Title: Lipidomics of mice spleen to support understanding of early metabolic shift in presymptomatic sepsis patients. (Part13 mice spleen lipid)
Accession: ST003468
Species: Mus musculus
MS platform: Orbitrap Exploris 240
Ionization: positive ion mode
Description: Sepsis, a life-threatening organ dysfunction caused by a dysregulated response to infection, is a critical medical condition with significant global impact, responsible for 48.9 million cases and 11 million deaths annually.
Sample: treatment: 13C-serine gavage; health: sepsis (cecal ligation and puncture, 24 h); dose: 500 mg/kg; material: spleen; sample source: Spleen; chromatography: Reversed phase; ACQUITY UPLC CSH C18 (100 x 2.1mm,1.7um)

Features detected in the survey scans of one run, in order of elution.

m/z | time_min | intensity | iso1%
566.073 | 6.52 | 6.4e5 | -
760.275 | 6.53 | 1.8e6 | 48
670.240 | 6.53 | 6.7e5 | -
690.184 | 6.53 | 5.6e5 | -
786.504 | 6.53 | 5.1e5 | -
889.600 | 6.53 | 3.7e5 | -
594.158 | 6.54 | 4.3e5 | -
791.121 | 6.54 | 3.9e5 | 65
651.145 | 6.55 | 4.7e6 | 64
563.074 | 6.55 | 4.5e6 | 51
728.230 | 6.55 | 4.3e6 | -
729.230 | 6.55 | 3.4e6 | -
475.003 | 6.55 | 1.8e6 | 36
655.195 | 6.55 | 1.7e6 | 55
716.229 | 6.55 | 1.6e6 | -
769.140 | 6.55 | 1.2e6 | 60
727.234 | 6.55 | 7.0e5 | -
684.203 | 6.55 | 6.2e5 | -
359.029 | 6.55 | 3.5e5 | -
579.106 | 6.56 | 3.6e6 | 51
758.276 | 6.56 | 3.3e6 | 67
710.167 | 6.56 | 3.1e6 | 36
612.163 | 6.56 | 9.9e5 | 45
749.258 | 6.56 | 5.5e5 | -
746.221 | 6.56 | 3.8e5 | -
418.995 | 6.56 | 3.6e5 | -
523.097 | 6.57 | 5.0e5 | 41
736.241 | 6.57 | 4.7e5 | -
888.595 | 6.57 | 4.6e5 | -
871.569 | 6.58 | 1.1e6 | 46
203.086 | 6.58 | 9.6e5 | -
775.549 | 6.58 | 9.5e5 | -
792.577 | 6.60 | 1.6e6 | 52
748.258 | 6.60 | 1.1e6 | -
740.559 | 6.60 | 1.0e6 | 46
686.557 | 6.60 | 4.9e5 | -
797.530 | 6.60 | 3.8e5 | -
570.547 | 6.61 | 3.2e6 | 41
912.197 | 6.62 | 4.1e6 | 84
798.527 | 6.62 | 3.3e6 | 51
742.562 | 6.62 | 2.2e6 | 40
722.511 | 6.62 | 1.3e6 | 48
738.507 | 6.62 | 1.3e6 | 47
746.513 | 6.62 | 7.9e5 | 56
786.530 | 6.62 | 5.7e5 | -
371.241 | 6.62 | 5.0e5 | -
339.289 | 6.62 | 4.9e5 | -
776.520 | 6.62 | 3.5e5 | -
730.538 | 6.63 | 4.1e6 | 47
915.196 | 6.63 | 1.9e6 | 58
812.545 | 6.63 | 1.3e6 | 62
714.507 | 6.63 | 1.2e6 | 46
836.544 | 6.63 | 1.0e6 | 47
842.590 | 6.63 | 6.9e5 | 56
752.522 | 6.63 | 5.7e5 | -
767.535 | 6.63 | 5.1e5 | -
786.602 | 6.63 | 5.0e5 | 49
776.557 | 6.63 | 4.1e5 | -
854.569 | 6.63 | 4.1e5 | -
718.580 | 6.63 | 3.6e5 | -
706.539 | 6.64 | 1.8e6 | 44
778.536 | 6.64 | 4.5e5 | -
810.528 | 6.64 | 3.5e5 | -
369.352 | 6.65 | 4.1e6 | 29
858.601 | 6.65 | 2.8e6 | -
214.918 | 6.65 | 5.5e5 | -
422.762 | 6.65 | 4.6e5 | 85
502.293 | 6.65 | 4.2e5 | -
513.843 | 6.66 | 9.9e5 | -
331.248 | 6.66 | 4.6e5 | -
338.342 | 6.66 | 4.1e5 | -
371.264 | 6.67 | 4.7e6 | 38
716.559 | 6.67 | 1.7e6 | 60
718.537 | 6.67 | 1.0e6 | -
824.544 | 6.67 | 8.5e5 | 60
659.993 | 6.67 | 6.4e5 | 41
391.778 | 6.67 | 5.5e5 | -
748.527 | 6.67 | 4.5e5 | -
690.543 | 6.67 | 4.1e5 | -
887.564 | 6.67 | 4.0e5 | -
379.013 | 6.67 | 3.7e5 | -
749.528 | 6.67 | 3.5e5 | -
762.507 | 6.68 | 3.1e6 | 51
859.604 | 6.68 | 2.0e6 | 26
730.030 | 6.68 | 1.2e6 | 71
696.497 | 6.68 | 1.1e6 | 47
987.217 | 6.68 | 7.4e5 | 87
986.216 | 6.68 | 6.4e5 | -
770.530 | 6.68 | 6.4e5 | 68
798.567 | 6.68 | 5.4e5 | 47
659.491 | 6.68 | 4.5e5 | -
909.548 | 6.68 | 3.8e5 | -
774.047 | 6.68 | 3.7e5 | 153
722.548 | 6.69 | 4.5e6 | 70
780.554 | 6.69 | 1.5e6 | 43
904.592 | 6.69 | 1.4e6 | 58
1000.269 | 6.69 | 1.3e6 | 90
714.561 | 6.69 | 6.0e5 | 80
1066.838 | 6.70 | 7.3e5 | 78
1081.818 | 6.70 | 7.3e5 | -
1082.317 | 6.70 | 3.8e5 | -
728.565 | 6.70 | 3.8e5 | -
804.554 | 6.72 | 7.5e5 | 36
1073.832 | 6.72 | 4.9e5 | 128
1406.143 | 6.73 | 3.8e6 | 91
1003.265 | 6.73 | 7.8e5 | 57
203.081 | 6.73 | 4.6e5 | -
823.524 | 6.73 | 3.6e5 | -
787.527 | 6.74 | 1.4e6 | 43
855.515 | 6.74 | 4.2e5 | 37
841.526 | 6.75 | 9.1e5 | 39
803.162 | 6.75 | 4.8e5 | 73
741.528 | 6.76 | 3.9e6 | 35
928.591 | 6.76 | 2.5e6 | 64
892.257 | 6.76 | 7.8e5 | 62
911.566 | 6.76 | 5.5e5 | 68
870.480 | 6.76 | 5.1e5 | 54
793.546 | 6.76 | 4.4e5 | -
685.565 | 6.76 | 3.8e5 | -
726.059 | 6.76 | 3.7e5 | -
878.243 | 6.76 | 3.5e5 | -
740.522 | 6.77 | 3.8e6 | -
836.199 | 6.77 | 3.8e6 | -
837.200 | 6.77 | 3.4e6 | 78
520.225 | 6.77 | 8.2e5 | 46
802.162 | 6.77 | 5.3e5 | 103
894.193 | 6.77 | 4.2e5 | -
879.242 | 6.77 | 3.5e5 | -
801.162 | 6.78 | 5.8e5 | -
893.191 | 6.78 | 4.0e5 | -
640.231 | 6.79 | 2.4e6 | 57
864.229 | 6.79 | 1.2e6 | -
865.231 | 6.79 | 1.1e6 | 77
774.046 | 6.79 | 3.8e5 | 59
844.525 | 6.80 | 2.1e6 | 51
890.524 | 6.80 | 5.7e5 | -
896.538 | 6.80 | 3.9e5 | 45
764.559 | 6.80 | 3.6e5 | -
790.576 | 6.81 | 1.3e6 | 51
864.623 | 6.81 | 3.9e5 | 76
770.570 | 6.84 | 1.7e6 | 52
955.246 | 6.84 | 6.7e5 | -
957.243 | 6.84 | 3.9e5 | 49
914.196 | 6.86 | 3.1e6 | -
910.218 | 6.86 | 1.2e6 | 80
918.149 | 6.86 | 4.2e5 | 81
772.528 | 6.87 | 3.4e6 | 47
940.228 | 6.87 | 2.4e6 | 91
968.259 | 6.87 | 1.5e6 | 96
744.494 | 6.87 | 4.0e5 | -
954.244 | 6.88 | 7.9e5 | -
956.245 | 6.88 | 6.8e5 | -
933.127 | 6.88 | 4.9e5 | 75
917.147 | 6.88 | 3.6e5 | -
728.520 | 6.89 | 1.6e6 | 42
1164.137 | 6.92 | 5.3e5 | 97
760.201 | 6.96 | 1.3e6 | 70
812.544 | 6.96 | 7.7e5 | 60
680.480 | 6.98 | 5.2e5 | 44
987.217 | 6.99 | 1.2e6 | 91
1042.278 | 6.99 | 5.5e5 | 101
1000.269 | 6.99 | 5.1e5 | 97
986.216 | 7.02 | 1.3e6 | -
790.538 | 7.02 | 7.4e5 | 51
858.526 | 7.03 | 1.3e6 | 60
854.568 | 7.03 | 9.3e5 | 51
874.491 | 7.03 | 8.0e5 | 58
1044.278 | 7.03 | 4.8e5 | -
686.219 | 7.07 | 2.5e6 | 61
729.590 | 7.08 | 2.0e6 | 42
548.466 | 7.13 | 5.6e5 | -
526.483 | 7.14 | 1.2e6 | 36
746.189 | 7.14 | 1.0e6 | -
628.194 | 7.14 | 5.2e5 | -
599.571 | 7.14 | 5.0e5 | -
800.322 | 7.15 | 2.6e6 | 69
445.120 | 7.15 | 8.2e5 | 33
805.644 | 7.15 | 3.7e5 | -
786.311 | 7.16 | 2.5e6 | 69
766.574 | 7.16 | 1.0e6 | -
785.285 | 7.16 | 9.9e5 | -
771.274 | 7.16 | 6.8e5 | -
300.145 | 7.16 | 4.7e5 | -
667.176 | 7.18 | 3.7e6 | 60
765.193 | 7.18 | 1.1e6 | 51
745.191 | 7.18 | 1.0e6 | -
359.029 | 7.18 | 6.7e5 | -
356.070 | 7.18 | 4.0e5 | -
609.326 | 7.18 | 3.6e5 | -
355.070 | 7.19 | 8.2e5 | -
758.277 | 7.19 | 7.3e5 | 66
864.231 | 7.19 | 5.5e5 | 84
816.505 | 7.19 | 4.4e5 | 63
429.089 | 7.20 | 1.0e6 | 39
734.519 | 7.20 | 4.4e5 | -
749.215 | 7.20 | 3.9e5 | 70
468.390 | 7.20 | 3.5e5 | -
754.536 | 7.21 | 3.9e6 | -
790.248 | 7.21 | 1.7e6 | 77
738.507 | 7.21 | 8.7e5 | -
299.062 | 7.21 | 6.1e5 | -
803.321 | 7.21 | 6.1e5 | -
816.264 | 7.21 | 4.3e5 | -
604.371 | 7.21 | 3.6e5 | -
760.200 | 7.22 | 4.4e6 | 70
836.199 | 7.22 | 1.5e6 | 73
767.575 | 7.22 | 5.6e5 | -
940.231 | 7.22 | 5.6e5 | 50
968.263 | 7.22 | 4.7e5 | 92
817.266 | 7.22 | 4.2e5 | -
910.219 | 7.23 | 5.9e5 | 71
427.252 | 7.23 | 3.9e5 | -
818.604 | 7.24 | 9.0e5 | 57
912.205 | 7.24 | 7.8e5 | 86
931.528 | 7.24 | 4.3e5 | -
755.537 | 7.25 | 2.0e6 | -
884.613 | 7.25 | 8.6e5 | -
739.509 | 7.25 | 5.1e5 | -
993.498 | 7.25 | 4.6e5 | -
454.462 | 7.25 | 4.6e5 | -
906.314 | 7.25 | 4.0e5 | -
909.545 | 7.26 | 2.9e6 | 56
925.513 | 7.26 | 1.8e6 | 50
742.577 | 7.26 | 1.2e6 | -
932.623 | 7.27 | 1.3e6 | 50
796.583 | 7.27 | 4.5e5 | -
735.563 | 7.30 | 3.5e6 | 19
729.589 | 7.31 | 1.1e6 | -
740.522 | 7.31 | 5.8e5 | -
854.044 | 7.31 | 5.7e5 | -
743.579 | 7.31 | 5.3e5 | -
812.539 | 7.31 | 4.6e5 | -
930.610 | 7.32 | 1.9e6 | 61
1185.343 | 7.32 | 1.3e6 | -
860.609 | 7.32 | 1.3e6 | -
783.423 | 7.32 | 7.0e5 | -
841.625 | 7.32 | 6.6e5 | -
783.496 | 7.33 | 2.7e6 | -
1184.332 | 7.33 | 1.5e6 | 77
783.450 | 7.33 | 1.2e6 | -
1192.326 | 7.33 | 1.0e6 | 100
1185.841 | 7.33 | 7.9e5 | -
840.626 | 7.33 | 6.7e5 | -
1000.266 | 7.33 | 6.2e5 | -
704.524 | 7.33 | 5.7e5 | -
765.480 | 7.33 | 5.6e5 | -
1218.326 | 7.33 | 5.4e5 | -
776.534 | 7.33 | 5.1e5 | 115
203.086 | 7.34 | 1.8e6 | -
762.532 | 7.34 | 1.7e6 | 57
805.050 | 7.34 | 1.5e6 | -
862.289 | 7.34 | 1.2e6 | 81
786.504 | 7.34 | 1.2e6 | 59
1193.327 | 7.34 | 1.0e6 | -
410.762 | 7.34 | 1.0e6 | 60
855.661 | 7.34 | 8.9e5 | -
872.538 | 7.34 | 7.3e5 | 60
1193.827 | 7.34 | 6.8e5 | -
801.545 | 7.35 | 1.7e6 | 71
793.556 | 7.35 | 1.5e6 | 104
866.525 | 7.35 | 1.5e6 | 48
1167.813 | 7.35 | 6.7e5 | -
1218.830 | 7.36 | 9.3e5 | 84
1235.300 | 7.36 | 4.5e5 | -
768.591 | 7.37 | 4.5e6 | 50
771.515 | 7.37 | 8.3e5 | -
889.526 | 7.37 | 6.4e5 | -
836.607 | 7.38 | 2.0e6 | -
966.531 | 7.39 | 4.4e5 | -
389.397 | 7.39 | 3.5e5 | -
770.512 | 7.40 | 1.2e6 | -
552.499 | 7.40 | 7.1e5 | -
722.513 | 7.42 | 1.6e6 | 40
837.608 | 7.43 | 5.7e5 | -
856.580 | 7.43 | 5.3e5 | 62
300.145 | 7.44 | 4.4e5 | -
371.240 | 7.44 | 4.4e5 | -
681.485 | 7.44 | 3.9e5 | -
544.457 | 7.45 | 4.3e5 | -
607.391 | 7.45 | 3.6e5 | 54
540.535 | 7.46 | 1.8e6 | 42
659.528 | 7.46 | 1.1e6 | 48
586.439 | 7.46 | 8.2e5 | -
680.481 | 7.47 | 7.7e5 | -
577.519 | 7.48 | 8.1e5 | -
788.233 | 7.48 | 7.9e5 | 81
755.578 | 7.48 | 6.4e5 | -
857.185 | 7.49 | 3.0e6 | -
816.263 | 7.50 | 4.6e6 | 79
873.160 | 7.50 | 3.0e6 | 76
819.261 | 7.50 | 1.3e6 | -
865.231 | 7.50 | 8.9e5 | -
423.770 | 7.50 | 4.6e5 | -
587.441 | 7.50 | 4.5e5 | -
858.184 | 7.51 | 2.7e6 | 78
766.562 | 7.51 | 1.8e6 | 50
754.575 | 7.51 | 1.3e6 | -
727.572 | 7.51 | 6.7e5 | 49
867.240 | 7.51 | 5.4e5 | 69
790.232 | 7.51 | 5.3e5 | -
893.259 | 7.51 | 4.9e5 | -
863.565 | 7.51 | 4.3e5 | -
388.254 | 7.51 | 4.2e5 | -
892.259 | 7.51 | 4.0e5 | -
578.522 | 7.51 | 3.6e5 | -
847.544 | 7.52 | 1.3e6 | -
558.486 | 7.52 | 8.4e5 | 56
687.219 | 7.53 | 2.6e6 | 66
736.584 | 7.53 | 5.9e5 | -
835.218 | 7.53 | 4.2e5 | -
536.504 | 7.55 | 2.5e6 | 39
878.243 | 7.55 | 1.7e6 | 74
864.230 | 7.55 | 1.5e6 | -
518.493 | 7.55 | 1.5e6 | 42
880.591 | 7.55 | 1.3e6 | 61
858.230 | 7.55 | 1.1e6 | 34
912.199 | 7.55 | 9.7e5 | 67
866.235 | 7.55 | 8.7e5 | -
789.544 | 7.55 | 7.8e5 | -
850.492 | 7.55 | 7.4e5 | -
820.584 | 7.55 | 6.8e5 | -
722.553 | 7.56 | 2.7e6 | 52
846.540 | 7.56 | 2.2e6 | -
818.607 | 7.56 | 1.8e6 | 58
774.544 | 7.56 | 1.1e6 | -
892.538 | 7.56 | 6.8e5 | -
801.161 | 7.56 | 6.6e5 | -
803.162 | 7.56 | 4.3e5 | -
686.219 | 7.57 | 3.5e6 | -
788.543 | 7.57 | 9.0e5 | -
738.528 | 7.57 | 8.5e5 | -
399.264 | 7.57 | 7.1e5 | -
802.549 | 7.57 | 5.9e5 | -
690.214 | 7.57 | 4.3e5 | -
202.149 | 7.57 | 3.9e5 | -
834.529 | 7.58 | 1.4e6 | 61
1480.117 | 7.58 | 9.0e5 | 65
763.585 | 7.58 | 8.7e5 | -
794.569 | 7.58 | 6.7e5 | -
203.086 | 7.59 | 1.7e6 | -
682.562 | 7.59 | 8.6e5 | -
813.592 | 7.59 | 5.7e5 | -
1181.835 | 7.59 | 5.4e5 | -
1173.346 | 7.59 | 5.2e5 | 149
484.384 | 7.59 | 4.0e5 | -
1149.344 | 7.60 | 1.1e6 | 77
775.549 | 7.60 | 4.3e5 | -
720.552 | 7.61 | 2.9e6 | 44
1156.323 | 7.61 | 9.7e5 | 88
910.511 | 7.61 | 7.6e5 | -
817.560 | 7.61 | 6.9e5 | -
805.030 | 7.61 | 5.8e5 | -
832.658 | 7.61 | 5.4e5 | -
795.066 | 7.61 | 4.2e5 | -
770.062 | 7.62 | 1.5e6 | 60
759.456 | 7.62 | 1.3e6 | -
1148.338 | 7.62 | 1.1e6 | 139
1207.836 | 7.62 | 5.0e5 | -
862.288 | 7.62 | 5.0e5 | -
759.500 | 7.63 | 2.4e6 | -
672.153 | 7.63 | 1.6e6 | 41
1182.830 | 7.63 | 1.4e6 | 97
1159.831 | 7.63 | 1.2e6 | -
711.204 | 7.63 | 6.8e5 | -
917.545 | 7.63 | 6.3e5 | -
842.522 | 7.64 | 2.2e6 | -
777.540 | 7.64 | 1.6e6 | 90
398.762 | 7.64 | 1.4e6 | -
848.543 | 7.64 | 1.3e6 | 47
1156.828 | 7.64 | 1.1e6 | 75
203.081 | 7.64 | 1.0e6 | -
758.222 | 7.64 | 8.0e5 | -
1190.323 | 7.64 | 8.0e5 | 125
1160.337 | 7.64 | 6.9e5 | -
628.194 | 7.64 | 5.9e5 | -
816.621 | 7.64 | 4.9e5 | -
758.452 | 7.65 | 2.4e6 | -
769.556 | 7.65 | 1.7e6 | 52
725.166 | 7.65 | 7.6e5 | -
811.540 | 7.65 | 6.8e5 | 116
832.294 | 7.65 | 6.7e5 | -
914.528 | 7.65 | 6.1e5 | -
833.582 | 7.65 | 5.4e5 | -
227.450 | 7.65 | 3.7e5 | -
1182.332 | 7.66 | 1.3e6 | -
831.657 | 7.66 | 9.7e5 | -
841.570 | 7.66 | 8.2e5 | -
759.222 | 7.66 | 7.5e5 | -
865.530 | 7.66 | 7.0e5 | -
782.188 | 7.67 | 1.6e6 | -
552.498 | 7.67 | 1.4e6 | 41
781.055 | 7.67 | 1.3e6 | -
843.524 | 7.67 | 8.8e5 | -
942.527 | 7.67 | 6.7e5 | -
686.182 | 7.67 | 6.2e5 | -
833.294 | 7.67 | 6.1e5 | -
817.623 | 7.67 | 5.8e5 | -
687.185 | 7.67 | 4.7e5 | -
878.520 | 7.67 | 4.6e5 | -
1225.312 | 7.67 | 4.3e5 | -
